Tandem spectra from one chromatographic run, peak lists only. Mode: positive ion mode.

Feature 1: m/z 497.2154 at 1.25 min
337.104 100
365.136 32
338.104 30
188.079 13
105.033 11
193.038 9
340.114 9
478.142 9
337.194 8
197.042 7

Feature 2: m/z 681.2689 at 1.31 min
365.135 100
337.104 68
366.137 30
338.105 24
219.099 6
375.021 6
197.022 5
304.995 5
380.974 5
573.108 5

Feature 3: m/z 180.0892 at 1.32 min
180.088 100
106.035 44
144.105 43
127.055 38
166.058 30
171.078 29
105.070 28
168.088 28
105.031 27
108.993 27

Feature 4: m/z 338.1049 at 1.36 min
338.105 100
183.097 44
181.083 30
120.082 14
166.088 13
142.979 13
189.059 11
241.059 11
257.084 11
105.031 10

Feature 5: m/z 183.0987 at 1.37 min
183.098 100
181.083 15
97.968 7
165.089 7
141.955 6
113.961 3
137.098 3
154.064 3
93.070 3
107.087 3

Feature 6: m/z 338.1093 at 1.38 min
338.105 100
183.099 36
181.084 28
206.093 13
248.086 10
257.089 10
120.081 10
130.123 10
160.072 10
170.016 10

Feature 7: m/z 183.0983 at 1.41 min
183.098 100
181.080 14
141.957 14
123.042 9
105.068 8
165.086 8
111.077 5
125.057 5
127.976 5
91.054 5

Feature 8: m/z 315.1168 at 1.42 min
149.058 100
177.090 20
105.032 18
150.062 16
313.161 6
306.177 4

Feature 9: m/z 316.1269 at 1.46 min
149.058 100
105.033 41
177.088 22
150.062 16
178.093 11
106.034 8
247.082 7
183.101 6
244.100 6
257.024 6

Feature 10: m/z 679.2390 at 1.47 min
365.135 100
337.103 80
366.138 39
339.114 11
338.109 9
253.960 8
383.079 8
367.140 7
166.997 7
630.112 7

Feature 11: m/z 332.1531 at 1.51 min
149.059 100
105.033 37
150.064 16
93.110 7
95.862 6
117.005 6
181.073 6
257.244 6
147.044 6
125.095 5

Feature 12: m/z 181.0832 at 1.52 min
181.083 100
141.958 42
165.089 28
159.970 24
125.057 23
131.053 17
139.053 16
163.038 16
141.032 15
113.961 14

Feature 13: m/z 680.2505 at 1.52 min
365.135 100
337.103 61
366.136 27
338.105 21
366.215 7
458.081 7
367.136 6
651.557 6
135.015 5
243.094 5

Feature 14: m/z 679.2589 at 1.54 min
365.134 100
337.103 54
366.137 35
338.112 16
367.140 10
339.107 6
315.044 5
497.093 5
163.071 5
335.055 5

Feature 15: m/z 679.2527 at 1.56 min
365.133 100
337.102 44
366.138 26
338.102 10
221.073 8
493.103 5
367.142 4
229.081 4
367.254 4
505.086 4

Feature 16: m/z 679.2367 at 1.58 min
365.134 100
337.102 52
366.138 32
338.108 14
383.096 9
367.140 6
548.225 5
199.054 5
409.133 5
531.087 5

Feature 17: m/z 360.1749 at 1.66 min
163.074 100
105.033 47
164.076 19
199.062 8
321.105 7
129.069 5
269.063 4
133.061 4
220.066 4
358.317 4

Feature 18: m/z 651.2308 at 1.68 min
337.102 100
338.104 25
365.139 10
366.140 7
322.110 6
339.106 6
323.071 5
340.103 5
461.034 5
283.031 5

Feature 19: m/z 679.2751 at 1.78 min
365.133 100
337.102 67
366.139 20
338.108 13
367.135 5

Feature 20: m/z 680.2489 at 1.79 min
365.134 100
337.102 81
366.137 24
338.107 13
339.108 6
335.182 6
211.122 5
271.040 5
272.965 5
516.653 4

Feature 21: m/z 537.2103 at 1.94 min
337.104 100
338.107 16
225.107 15
366.136 6
365.135 5
513.972 5
339.109 5
453.450 4
312.056 4
245.139 4

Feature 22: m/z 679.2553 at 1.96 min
365.134 100
337.103 47
366.136 32
338.106 19
291.081 14
591.152 7
147.042 7
246.982 7
367.145 6
320.083 6

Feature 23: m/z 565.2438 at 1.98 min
365.134 100
366.138 26
225.105 19
291.087 8
544.981 8
279.125 7
409.885 7
556.257 7
102.967 7
110.066 7

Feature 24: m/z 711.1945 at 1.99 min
365.134 100
289.066 38
291.082 30
579.146 28
366.137 24
427.096 21
135.040 20
139.040 18
559.128 16
191.030 15

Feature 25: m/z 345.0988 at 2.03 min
163.074 100
105.031 30
164.077 23
193.046 19
181.049 16
165.079 9
106.035 8
345.101 7
136.045 6
218.050 6

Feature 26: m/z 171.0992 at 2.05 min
171.098 100
169.049 23
141.054 19
109.025 5
142.058 5
125.058 4
126.029 4
111.046 3
169.084 3
112.044 3

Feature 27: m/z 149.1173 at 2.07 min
105.033 100
108.020 21
131.019 21
117.089 17
128.050 14
130.010 14
131.100 12
133.013 12
134.042 12
105.070 11

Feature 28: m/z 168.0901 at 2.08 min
149.116 100
168.089 66
131.105 49
126.030 28
123.044 21
150.118 20
141.055 17
117.091 17
139.074 14
125.058 14

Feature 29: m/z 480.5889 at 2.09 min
480.586 100
474.917 18
137.054 15
110.070 15
320.176 13
129.099 13
464.151 12
253.089 12
215.063 11
317.152 10

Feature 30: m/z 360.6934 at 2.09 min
163.074 100
105.033 56
343.151 23
359.144 20
167.068 19
181.050 15
356.196 14
172.102 13
123.042 13
333.131 12

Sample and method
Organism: Homo sapiens
Mass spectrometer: maXis
Sample: material: skin swab
Title: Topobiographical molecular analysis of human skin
